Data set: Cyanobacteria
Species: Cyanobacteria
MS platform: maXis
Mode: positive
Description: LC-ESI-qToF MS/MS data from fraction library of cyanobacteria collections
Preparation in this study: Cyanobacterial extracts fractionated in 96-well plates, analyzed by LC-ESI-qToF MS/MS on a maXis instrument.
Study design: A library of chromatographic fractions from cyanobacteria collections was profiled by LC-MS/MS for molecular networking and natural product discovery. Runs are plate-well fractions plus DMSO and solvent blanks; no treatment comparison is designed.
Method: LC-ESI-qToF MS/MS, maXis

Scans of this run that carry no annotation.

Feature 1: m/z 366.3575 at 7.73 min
226.175|481; 264.133|456; 287.884|604; 294.130|506; 321.119|469; 364.396|691; 366.356|999

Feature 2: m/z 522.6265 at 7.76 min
166.084|921; 170.114|842; 173.130|803; 220.933|999; 221.113|744; 226.948|764; 299.085|725; 317.162|725; 358.803|803; 369.297|941; 372.977|686; 391.203|862; 421.216|725; 497.109|960

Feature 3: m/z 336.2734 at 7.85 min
109.109|152; 123.078|159; 131.022|140; 150.090|194; 152.107|148; 158.961|194; 168.922|148; 169.101|190; 195.090|451; 206.910|183; 223.202|152; 224.127|999; 225.132|171; 291.994|148; 313.157|187; 321.284|295; 334.234|167; 334.325|210

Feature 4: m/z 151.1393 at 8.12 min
80.976|122; 103.052|161; 118.073|134; 120.079|223; 121.088|104; 122.093|110; 134.096|413; 135.105|999; 136.099|119; 136.139|172; 149.021|107; 149.135|119

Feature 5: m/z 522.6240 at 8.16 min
111.119|701; 133.108|718; 193.060|701; 258.851|631; 261.072|788; 262.914|631; 268.076|823; 271.324|736; 272.154|648; 288.923|631; 317.906|613; 319.202|718; 321.175|736; 383.327|683; 389.971|648; 408.763|999; 432.915|648; 447.270|648; 453.232|631; 473.366|718; 508.002|648; 508.478|842; 515.267|666

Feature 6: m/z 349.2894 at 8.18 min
180.169|812; 223.082|931; 307.244|999; 308.278|694; 347.214|491; 347.251|694

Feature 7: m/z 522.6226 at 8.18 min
209.015|472; 237.172|621; 270.326|702; 282.122|999; 349.963|607; 358.856|648; 365.095|594; 384.190|526; 408.254|594; 435.246|621; 441.078|553; 466.900|567; 486.441|553; 505.308|540

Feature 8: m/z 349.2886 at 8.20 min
106.027|941; 124.994|806; 159.091|960; 218.879|806; 260.803|902; 276.993|768; 279.156|999; 305.246|864; 314.218|845; 322.680|999; 331.264|826; 333.220|710; 346.229|730; 347.012|653; 347.189|787

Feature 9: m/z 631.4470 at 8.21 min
131.071|529; 158.963|558; 193.120|632; 194.990|543; 220.934|778; 226.947|661; 278.924|558; 292.968|646; 331.211|543; 349.269|999; 362.945|823; 430.915|352; 439.342|675; 473.109|558; 491.207|602; 505.139|514; 541.385|558; 578.202|705; 628.372|911; 629.380|764

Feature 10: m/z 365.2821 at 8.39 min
121.103|48; 124.051|33; 149.096|114; 163.148|35; 164.118|33; 179.104|33; 193.148|39; 194.122|33; 219.022|36; 220.866|33; 220.914|53; 222.159|135; 251.165|69; 262.157|36; 263.163|999; 264.166|286; 264.206|39; 280.166|41; 280.238|43; 291.202|33; 292.200|66; 293.259|39; 295.088|38; 305.210|38; 318.261|46; 347.256|71; 348.267|77; 363.162|34

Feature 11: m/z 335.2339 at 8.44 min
149.026|819; 151.098|819; 164.968|610; 200.856|514; 216.131|791; 223.089|999; 247.169|514; 267.099|500; 275.889|514; 292.693|569; 332.333|388; 333.106|680; 333.239|416; 333.276|583

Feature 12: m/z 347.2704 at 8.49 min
162.940|428; 279.906|535; 287.160|452; 304.108|713; 333.218|452; 345.153|927; 345.234|999

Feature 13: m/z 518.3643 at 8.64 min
177.059|874; 177.112|714; 178.920|999; 182.900|785; 189.093|749; 247.056|714; 257.237|803; 307.787|678; 320.857|642; 361.805|696; 379.906|749; 382.241|642; 393.200|714; 405.952|731; 446.349|624; 478.524|696; 485.303|821; 485.759|731; 492.237|731; 507.348|678; 508.851|981; 515.186|660; 515.258|660; 515.320|963; 515.357|767; 515.388|767; 515.710|928; 516.403|714

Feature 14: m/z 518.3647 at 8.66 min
149.021|591; 195.099|872; 214.108|619; 230.087|689; 243.939|591; 284.257|520; 311.292|520; 349.180|534; 370.295|549; 373.274|605; 475.187|478; 481.369|464; 485.308|746; 503.399|534; 507.846|605; 515.357|478; 515.392|816; 516.190|633; 516.374|999

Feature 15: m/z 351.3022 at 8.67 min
113.134|103; 139.113|117; 143.105|111; 149.023|133; 152.992|138; 153.125|149; 171.138|109; 177.165|242; 181.160|293; 199.165|95; 213.218|95; 233.155|98; 241.219|100; 256.232|100; 275.275|133; 293.287|166; 305.209|109; 309.091|106; 311.300|100; 312.303|128; 313.296|125; 319.163|144; 324.020|111; 333.281|347; 334.297|184; 335.285|114; 348.285|119; 349.184|999

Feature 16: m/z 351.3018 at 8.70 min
113.134|147; 122.106|200; 139.985|138; 153.160|141; 156.179|144; 158.124|122; 161.144|132; 186.160|147; 188.991|125; 189.011|122; 199.165|122; 200.853|153; 208.126|157; 213.186|147; 217.156|135; 227.198|125; 251.133|128; 265.141|122; 275.275|135; 293.201|128; 295.184|153; 299.848|135; 311.148|128; 311.297|144; 312.307|128; 331.089|132; 333.272|338; 349.186|999

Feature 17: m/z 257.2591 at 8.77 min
92.055|280; 95.089|208; 103.074|999; 109.103|256; 110.109|208; 111.082|212; 111.115|208; 112.080|222; 117.091|405; 125.095|246; 131.106|217; 135.114|256; 145.120|791; 146.122|304; 153.127|396; 159.109|246; 159.137|405; 171.142|256; 173.155|497; 177.162|222; 181.157|256; 187.168|444; 191.164|246; 191.186|246; 201.185|565; 210.204|222; 216.892|227; 223.211|241

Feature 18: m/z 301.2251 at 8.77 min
96.092|125; 124.126|191; 126.103|191; 144.078|146; 177.173|132; 186.100|160; 189.164|143; 193.020|129; 202.877|174; 209.207|174; 222.228|143; 234.115|125; 239.237|184; 240.240|407; 257.246|278; 258.251|999; 259.251|212; 262.217|181; 275.254|132; 276.263|275; 298.279|136; 299.066|146; 299.311|97

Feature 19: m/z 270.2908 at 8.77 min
128.950|954; 158.154|976; 187.836|777; 195.138|844; 226.167|821; 251.202|777; 256.235|954; 266.094|999

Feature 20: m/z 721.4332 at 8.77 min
124.939|544; 156.993|732; 247.206|444; 276.100|422; 277.110|411; 325.188|455; 344.090|555; 369.143|433; 373.283|488; 395.183|444; 405.130|466; 463.230|455; 464.112|433; 477.305|522; 489.321|999; 503.769|522; 507.327|632; 541.428|544; 561.384|466; 609.493|444; 635.296|544; 636.295|600; 663.438|477; 684.343|566; 686.489|455; 717.403|477; 718.384|511; 719.456|455

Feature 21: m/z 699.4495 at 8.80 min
117.067|345; 138.061|401; 255.080|282; 301.214|852; 323.085|275; 352.214|267; 371.172|289; 387.229|401; 403.238|282; 405.339|331; 415.112|338; 423.170|267; 445.295|443; 446.349|282; 447.153|289; 476.224|303; 499.148|267; 503.260|303; 507.330|999; 508.333|415; 509.339|260; 513.350|289; 571.308|260; 577.391|275; 587.296|704; 588.303|260; 678.458|282; 697.459|478

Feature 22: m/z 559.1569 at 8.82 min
107.969|46; 144.999|33; 165.011|34; 178.088|41; 213.096|29; 300.976|33; 301.212|999; 302.215|147; 304.219|54; 319.230|29; 332.256|29; 373.111|37; 373.203|42; 433.130|28; 457.279|32; 515.326|39; 542.369|33; 556.323|28; 556.422|28; 557.394|38

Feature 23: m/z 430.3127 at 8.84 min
133.082|207; 135.121|418; 158.965|439; 172.113|217; 187.059|277; 226.953|999; 233.069|288; 259.081|197; 289.106|182; 311.292|257; 313.204|207; 336.338|252; 354.345|252; 364.980|202; 391.214|202; 399.196|277; 412.234|257; 427.344|247

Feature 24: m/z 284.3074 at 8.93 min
134.998|623; 139.007|999; 167.137|507; 187.170|825; 191.175|695; 225.142|579; 230.872|637; 239.154|695; 260.075|608; 281.930|652; 282.194|709

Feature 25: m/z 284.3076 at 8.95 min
100.073|616; 107.962|649; 109.104|599; 122.020|666; 123.115|716; 133.086|716; 151.844|899; 159.989|799; 165.162|849; 166.045|666; 173.169|632; 184.115|899; 191.183|649; 205.122|749; 235.875|999; 242.061|666; 242.287|966; 243.885|782; 258.927|699; 267.215|632; 282.094|582

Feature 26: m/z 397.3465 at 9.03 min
129.982|734; 144.977|543; 145.097|632; 151.097|720; 157.105|676; 165.162|558; 189.010|705; 215.920|514; 231.080|558; 261.930|573; 311.298|646; 333.181|778; 349.154|529; 357.171|690; 392.970|573; 395.209|999; 395.277|543

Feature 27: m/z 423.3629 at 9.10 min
123.115|650; 187.157|682; 203.913|650; 205.114|555; 215.090|650; 220.931|587; 233.096|571; 253.250|666; 271.149|698; 288.914|381; 291.309|555; 331.215|666; 336.181|746; 357.141|666; 358.285|698; 378.135|999; 385.183|650; 385.242|571; 405.327|730; 406.336|523; 420.269|381; 421.230|603

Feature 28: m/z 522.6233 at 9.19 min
137.133|555; 155.973|383; 158.962|464; 184.889|999; 187.036|434; 218.119|363; 270.318|474; 271.316|404; 298.345|393; 318.869|373; 320.854|393; 320.908|404; 345.188|373; 387.903|393; 388.864|393; 406.883|363; 437.698|383; 439.306|424; 451.214|363; 474.358|495; 479.321|636; 485.799|383; 487.441|515; 511.813|464; 519.335|363; 519.604|434; 520.325|434; 520.570|414

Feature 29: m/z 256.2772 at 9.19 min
97.106|717; 103.078|591; 196.914|619; 207.181|619; 212.133|563; 238.251|999; 239.238|535; 244.922|717

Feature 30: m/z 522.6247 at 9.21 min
147.116|417; 150.022|301; 163.151|308; 184.891|397; 233.121|376; 252.886|322; 269.305|267; 270.315|999; 277.100|280; 300.976|322; 318.868|260; 351.168|267; 363.305|274; 388.847|287; 408.360|280; 435.335|356; 441.786|349; 485.368|349; 491.803|260; 499.894|267; 507.499|246; 520.328|260; 520.596|267; 520.637|260

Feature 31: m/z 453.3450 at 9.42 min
122.105|444; 189.011|500; 199.167|455; 211.817|433; 240.285|399; 242.858|599; 254.283|433; 269.200|399; 315.851|422; 320.860|388; 327.301|433; 331.060|433; 332.963|388; 336.195|588; 385.231|344; 385.898|411; 386.265|388; 386.833|566; 390.233|411; 400.198|388; 413.262|399; 419.257|522; 450.254|633; 451.145|477; 451.219|999

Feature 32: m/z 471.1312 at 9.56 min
110.120|122; 116.055|159; 119.087|119; 128.144|241; 141.984|104; 158.964|99; 172.116|999; 174.117|134; 178.056|102; 184.981|124; 200.951|99; 204.090|107; 234.125|137; 269.194|104; 282.128|119; 284.174|107; 288.036|229; 309.245|117; 315.159|104; 336.930|124; 355.335|102; 358.075|92; 372.296|117; 435.236|109; 467.513|97; 468.545|144; 468.800|139; 469.295|268

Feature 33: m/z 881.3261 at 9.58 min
116.051|38; 128.146|36; 172.116|212; 173.126|35; 226.953|75; 227.955|37; 233.176|41; 242.927|34; 268.022|52; 270.022|36; 272.006|33; 286.035|48; 358.922|34; 383.046|31; 430.910|58; 469.995|35; 470.124|34; 471.105|999; 472.108|287; 473.103|866; 474.102|125; 475.097|128; 476.106|50; 476.740|32; 522.597|119; 523.596|100; 735.712|34; 815.523|49

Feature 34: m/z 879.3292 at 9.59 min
116.057|31; 128.143|39; 158.971|40; 172.116|229; 172.151|43; 226.956|72; 264.931|32; 272.017|30; 286.038|41; 287.046|35; 288.037|51; 330.253|31; 359.175|33; 395.155|47; 404.930|33; 436.981|29; 459.937|31; 469.323|31; 471.105|999; 472.109|214; 473.102|665; 474.107|142; 475.101|152; 506.944|39; 522.607|35; 523.592|36; 678.907|31; 743.836|31

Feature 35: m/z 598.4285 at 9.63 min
166.093|164; 222.111|105; 226.952|224; 251.074|119; 261.217|108; 269.956|119; 293.208|141; 311.156|110; 334.193|110; 360.762|133; 362.914|108; 366.050|127; 374.893|127; 375.197|116; 461.031|124; 465.313|139; 493.549|105; 529.310|144; 560.895|113; 562.385|119; 565.447|110; 567.991|108; 587.384|130; 588.909|113; 595.385|999; 595.909|266; 596.384|538; 596.675|130

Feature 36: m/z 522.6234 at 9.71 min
171.911|518; 213.074|506; 216.928|455; 217.964|695; 230.925|531; 233.107|493; 269.293|518; 270.315|936; 271.326|455; 285.138|480; 299.357|556; 311.950|468; 320.872|607; 321.240|468; 375.256|493; 411.230|632; 422.104|682; 436.654|442; 479.278|480; 483.220|493; 485.795|531; 486.307|493; 487.758|518; 503.488|442; 509.179|480; 520.349|531; 520.608|999; 520.816|556

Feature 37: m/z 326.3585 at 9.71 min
128.958|552; 174.028|697; 238.261|500; 256.264|316; 269.179|591; 279.228|999; 309.316|671; 310.314|618; 324.232|421

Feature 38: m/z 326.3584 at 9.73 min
137.135|204; 146.064|194; 158.960|233; 175.027|252; 221.184|189; 228.037|213; 256.263|999; 257.264|272; 284.293|184; 284.688|170; 284.900|199; 285.285|204; 286.316|296; 287.313|184; 303.686|213; 308.005|257

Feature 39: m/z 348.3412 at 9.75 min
189.861|863; 301.910|840; 344.051|840; 345.074|795; 346.150|999; 346.187|931; 346.774|545

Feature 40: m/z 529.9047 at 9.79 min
144.072|330; 226.949|702; 285.283|363; 287.108|305; 289.182|429; 306.896|314; 317.120|338; 329.243|388; 333.114|446; 342.705|405; 349.896|405; 364.180|413; 395.232|545; 395.319|338; 396.242|454; 404.736|322; 432.316|314; 458.992|405; 462.037|388; 469.924|314; 513.382|338; 513.788|314; 516.724|347; 518.277|446; 521.369|553; 521.861|825; 527.393|999; 528.404|594

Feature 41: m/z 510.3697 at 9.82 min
135.114|81; 177.114|76; 200.086|78; 226.253|78; 226.942|87; 231.098|90; 232.124|80; 239.027|100; 276.155|89; 288.915|100; 304.971|107; 311.234|85; 329.262|81; 332.948|78; 353.060|81; 373.220|96; 414.754|98; 440.339|89; 471.099|116; 473.094|87; 499.351|136; 507.325|288; 507.444|83; 507.808|114; 507.864|139; 508.330|253; 508.380|116; 508.581|999

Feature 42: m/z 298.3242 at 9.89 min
149.030|919; 164.072|919; 184.885|699; 232.923|699; 251.205|959; 279.160|999; 283.174|859

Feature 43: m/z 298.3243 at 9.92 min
129.049|609; 132.985|749; 157.102|749; 162.044|765; 184.885|656; 196.101|812; 215.890|671; 232.987|609; 233.224|624; 244.921|734; 252.872|656; 254.162|749; 254.870|546; 255.197|999; 257.249|593; 265.105|609; 265.176|656; 279.147|780; 279.240|749; 283.196|702; 296.248|531

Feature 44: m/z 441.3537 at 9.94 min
142.945|488; 150.071|416; 158.965|488; 226.870|476; 242.928|511; 262.912|559; 306.896|595; 341.318|476; 343.133|559; 351.361|595; 357.147|618; 372.167|369; 376.951|523; 401.281|416; 403.290|416; 419.293|595; 427.231|452; 437.101|476; 437.717|511; 438.241|999; 439.239|999; 439.338|309; 439.396|535

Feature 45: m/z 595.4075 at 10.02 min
57.966|666; 136.075|555; 216.897|493; 218.915|469; 226.950|592; 243.937|518; 245.101|605; 246.883|444; 250.886|592; 252.882|629; 269.872|456; 275.197|592; 283.311|469; 317.188|481; 347.782|432; 379.315|444; 461.328|481; 481.783|592; 524.822|407; 525.293|678; 534.604|654; 547.281|493; 561.213|493; 592.655|506; 593.355|999

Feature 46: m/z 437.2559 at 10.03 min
159.109|730; 184.889|999; 199.093|538; 256.295|448; 300.967|884; 320.864|986; 371.165|589; 419.374|538; 434.284|512; 435.193|602; 435.222|461; 435.368|359

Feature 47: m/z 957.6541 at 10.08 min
135.005|702; 158.966|486; 209.042|729; 218.932|675; 226.950|986; 242.931|594; 270.975|594; 365.815|500; 383.212|513; 423.320|553; 427.152|540; 430.978|635; 508.597|594; 508.867|513; 522.593|972; 523.609|500; 547.253|594; 565.369|540; 566.874|527; 605.870|527; 659.356|999; 660.377|796; 701.371|581; 702.371|796; 703.367|608; 796.565|500; 953.697|662; 955.602|878

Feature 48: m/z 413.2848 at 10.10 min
130.078|522; 138.098|339; 158.963|357; 159.136|641; 175.146|385; 189.021|321; 203.932|513; 209.042|330; 254.140|412; 261.256|357; 277.725|504; 301.136|687; 302.153|504; 349.186|339; 352.285|431; 368.755|476; 371.162|541; 371.834|449; 395.364|486; 410.472|999; 411.290|385; 411.437|440; 411.473|706; 411.752|348

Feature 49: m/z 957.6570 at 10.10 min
142.940|461; 158.961|369; 203.052|315; 226.955|561; 277.921|338; 300.995|392; 344.255|338; 357.904|400; 362.929|315; 365.104|407; 465.226|338; 478.243|338; 480.552|469; 501.318|484; 522.594|999; 523.605|346; 553.138|307; 563.402|338; 588.052|307; 659.351|791; 701.371|415; 793.566|323; 795.478|407; 901.393|323; 932.873|330; 953.667|423; 954.679|561; 955.594|607

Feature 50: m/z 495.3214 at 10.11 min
133.086|222; 149.064|339; 158.964|388; 162.995|259; 226.952|999; 242.290|253; 293.987|302; 294.933|327; 313.277|234; 357.840|253; 359.155|333; 359.653|401; 359.864|222; 362.929|623; 431.775|228; 437.055|240; 456.353|240; 464.033|265; 471.790|240; 478.548|240; 492.363|271; 492.554|320; 492.800|228; 493.162|253; 493.228|277; 493.268|222; 493.374|358; 493.799|333

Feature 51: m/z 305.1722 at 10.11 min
129.984|606; 192.174|742; 233.895|681; 259.183|651; 303.100|636; 303.141|999; 303.169|681
